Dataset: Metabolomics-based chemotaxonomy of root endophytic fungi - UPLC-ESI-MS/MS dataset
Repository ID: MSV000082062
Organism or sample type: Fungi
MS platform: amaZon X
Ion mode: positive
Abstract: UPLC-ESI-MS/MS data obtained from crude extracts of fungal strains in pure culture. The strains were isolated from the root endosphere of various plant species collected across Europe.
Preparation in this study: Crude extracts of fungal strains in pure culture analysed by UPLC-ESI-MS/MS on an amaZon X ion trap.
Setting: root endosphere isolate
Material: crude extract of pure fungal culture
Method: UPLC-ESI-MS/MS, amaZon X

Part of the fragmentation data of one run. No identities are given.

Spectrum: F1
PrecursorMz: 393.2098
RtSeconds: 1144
mz: [134.127, 149.008, 149.989, 156.022, 199.065, 209.085, 213.061, 215.206, 225.134, 226.077, 227.099, 251.077, 260.933, 261.807, 267.083, 268.160, 269.179, 278.779, 279.872, 280.148, 280.931, 305.204, 309.145, 322.127, 335.240, 336.164, 345.213, 367.405, 370.773, 374.233, 375.167, 375.375, 375.782, 386.997, 387.860, 391.428]
intensity: [11, 28, 10, 12, 10, 10, 7, 12, 7, 14, 21, 11, 9, 7, 14, 100, 58, 15, 9, 11, 7, 7, 12, 10, 28, 7, 6, 6, 9, 7, 22, 6, 8, 12, 6, 6]

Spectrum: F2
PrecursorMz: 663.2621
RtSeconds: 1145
mz: [495.128, 495.434, 496.162, 497.147, 551.276, 551.721, 552.256, 559.553, 563.591, 571.352, 607.369, 607.654, 608.270, 608.692, 616.612, 622.553, 634.812, 636.052, 638.772, 640.334, 653.147, 654.931]
intensity: [7, 4, 23, 6, 100, 11, 29, 6, 4, 10, 62, 6, 30, 5, 9, 4, 6, 5, 9, 9, 4, 10]

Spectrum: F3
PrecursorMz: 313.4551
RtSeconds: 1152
mz: [103.110, 107.085, 109.090, 122.901, 125.012, 133.084, 137.121, 145.084, 151.019, 162.147, 176.211, 184.115, 189.203, 206.178, 238.146, 239.089, 239.166, 244.209, 248.926, 252.896, 253.866, 256.954, 257.196, 263.897, 265.897, 266.991, 283.709, 289.756, 290.087, 290.732, 292.125, 292.834, 295.007, 298.741, 300.868]
intensity: [12, 11, 38, 6, 14, 9, 15, 7, 10, 8, 9, 10, 12, 9, 7, 30, 7, 14, 11, 7, 19, 11, 100, 20, 10, 12, 9, 13, 8, 20, 11, 10, 16, 10, 7]

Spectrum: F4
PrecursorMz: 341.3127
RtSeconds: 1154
mz: [109.133, 111.036, 121.084, 123.126, 137.111, 149.153, 152.053, 153.022, 157.147, 165.186, 244.929, 247.928, 251.240, 265.252, 279.022, 279.772, 280.256, 283.095, 284.272, 285.251, 294.711, 300.077, 304.272, 310.053, 311.963, 314.092, 315.742, 318.756, 319.180, 322.928, 323.130, 323.331, 327.960, 329.000, 329.295, 334.272]
intensity: [75, 28, 29, 32, 34, 24, 25, 39, 24, 28, 28, 24, 23, 100, 23, 17, 18, 21, 39, 63, 42, 36, 17, 24, 27, 32, 22, 40, 23, 66, 16, 24, 17, 27, 23, 45]

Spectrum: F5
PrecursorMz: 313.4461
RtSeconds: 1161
mz: [109.039, 113.143, 117.011, 123.077, 124.139, 137.052, 149.032, 173.114, 179.053, 185.178, 204.834, 207.803, 239.194, 245.178, 249.013, 251.943, 252.931, 253.835, 256.938, 257.160, 258.218, 264.178, 266.932, 269.845, 270.904, 283.710, 289.941, 290.929, 291.761, 294.036, 294.997, 296.242, 297.026, 297.823, 302.334]
intensity: [100, 34, 41, 73, 52, 90, 78, 51, 44, 54, 34, 50, 53, 54, 40, 51, 65, 55, 75, 55, 68, 41, 35, 73, 44, 46, 47, 62, 36, 47, 83, 60, 41, 37, 45]

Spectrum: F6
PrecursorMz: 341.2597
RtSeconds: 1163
mz: [101.084, 121.005, 123.122, 137.096, 153.147, 162.022, 177.134, 187.084, 230.928, 267.273, 285.295, 294.787, 295.721, 297.865, 299.960, 312.093, 313.678, 316.086, 317.949, 319.092, 320.185, 321.088, 322.397, 322.817, 327.116, 328.000, 330.930, 339.709]
intensity: [15, 40, 16, 34, 22, 21, 44, 18, 31, 15, 33, 47, 44, 15, 64, 21, 23, 31, 18, 25, 100, 19, 27, 22, 32, 19, 22, 59]
